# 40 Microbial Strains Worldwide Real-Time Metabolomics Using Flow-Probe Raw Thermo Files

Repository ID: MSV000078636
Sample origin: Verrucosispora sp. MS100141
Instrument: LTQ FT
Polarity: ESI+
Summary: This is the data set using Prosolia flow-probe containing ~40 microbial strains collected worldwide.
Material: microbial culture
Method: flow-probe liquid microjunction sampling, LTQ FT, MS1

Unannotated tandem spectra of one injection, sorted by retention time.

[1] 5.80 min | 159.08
# MZ | RA
69.90 | 4
97.75 | 4
98.76 | 100
111.95 | 7
112.95 | 5
113.84 | 6
114.88 | 20
115.80 | 4
116.88 | 3
117.76 | 4
129.85 | 7
130.84 | 11
131.88 | 8
139.84 | 9
140.81 | 23
141.95 | 6
149.73 | 3

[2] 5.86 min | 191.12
# MZ | RA
134.84 | 10
145.88 | 18
148.96 | 15
151.92 | 18
154.86 | 18
159.82 | 20
160.81 | 66
161.78 | 23
162.86 | 32
163.88 | 20
169.77 | 15
171.93 | 13
172.87 | 84
173.88 | 30
180.93 | 12
181.89 | 100
182.51 | 14
190.77 | 11

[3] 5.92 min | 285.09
# MZ | RA
151.92 | 100
224.86 | 31
239.03 | 13
240.93 | 8
241.98 | 8
242.93 | 15
254.01 | 31
254.81 | 21
255.97 | 10
256.99 | 11
262.79 | 14
263.80 | 13
266.02 | 28
267.01 | 41
268.11 | 31
268.97 | 80
274.96 | 15
275.54 | 10

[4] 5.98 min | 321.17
# MZ | RA
189.94 | 15
259.96 | 9
260.87 | 100
276.01 | 8
277.02 | 8
278.57 | 39
289.95 | 12
290.85 | 35
291.85 | 14
292.98 | 7
298.80 | 8
299.73 | 13
300.85 | 7
302.06 | 18
303.00 | 36
304.02 | 12
305.21 | 9
311.80 | 20

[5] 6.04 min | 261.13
# MZ | RA
131.91 | 34
200.85 | 57
202.85 | 100
215.96 | 12
216.97 | 16
218.01 | 11
218.88 | 19
224.88 | 14
230.87 | 44
231.88 | 12
233.04 | 19
239.65 | 40
241.97 | 25
242.90 | 99
244.03 | 23
246.08 | 11
251.17 | 15
252.00 | 16

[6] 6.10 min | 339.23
# MZ | RA
278.04 | 6
278.97 | 32
280.05 | 8
293.11 | 10
294.99 | 6
295.99 | 7
296.93 | 14
303.14 | 6
307.96 | 5
308.77 | 8
309.84 | 11
314.90 | 6
316.83 | 5
320.10 | 20
321.07 | 100
322.10 | 34
323.18 | 9
330.79 | 6

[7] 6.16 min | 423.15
# MZ | RA
261.03 | 13
332.96 | 19
344.99 | 22
362.00 | 20
362.93 | 100
363.94 | 21
365.08 | 13
378.17 | 17
380.75 | 25
392.01 | 23
392.87 | 35
393.75 | 35
402.03 | 14
404.02 | 35
405.03 | 56
406.00 | 25
413.02 | 13
414.44 | 18

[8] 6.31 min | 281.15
# MZ | RA
103.90 | 24
178.83 | 15
190.97 | 13
199.92 | 54
202.87 | 12
219.89 | 15
220.85 | 62
237.94 | 15
249.97 | 13
250.93 | 46
251.87 | 15
259.73 | 18
262.00 | 20
262.95 | 58
264.05 | 23
264.97 | 78
265.95 | 37
271.96 | 100

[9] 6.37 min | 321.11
# MZ | RA
189.89 | 16
259.97 | 11
260.87 | 100
261.87 | 7
276.04 | 9
277.06 | 7
277.99 | 9
278.71 | 32
289.98 | 15
290.92 | 27
293.09 | 7
298.80 | 8
299.72 | 15
302.00 | 16
302.97 | 35
304.00 | 13
310.98 | 8
312.05 | 11

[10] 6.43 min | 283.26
# MZ | RA
180.82 | 12
222.88 | 22
236.98 | 11
238.07 | 13
238.97 | 11
240.02 | 12
251.95 | 15
252.88 | 58
253.82 | 15
254.97 | 14
261.85 | 22
264.03 | 26
264.95 | 100
266.06 | 34
267.03 | 29
268.14 | 22
272.98 | 19
273.83 | 32

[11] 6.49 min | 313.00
# MZ | RA
253.03 | 74
267.95 | 35
268.90 | 19
269.97 | 16
270.93 | 27
281.95 | 34
283.00 | 100
283.95 | 20
285.01 | 21
290.75 | 31
291.75 | 45
293.97 | 47
294.93 | 91
296.12 | 81
298.06 | 21
303.00 | 26
303.52 | 18
304.04 | 32

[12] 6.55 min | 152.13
# MZ | RA
108.94 | 8
109.85 | 10
110.77 | 10
119.75 | 100
120.78 | 10
121.93 | 4
122.84 | 14
123.98 | 9
124.85 | 11
129.80 | 7
130.73 | 4
132.84 | 11
133.80 | 20
134.84 | 66
135.82 | 20
136.91 | 4
137.87 | 9
142.88 | 12
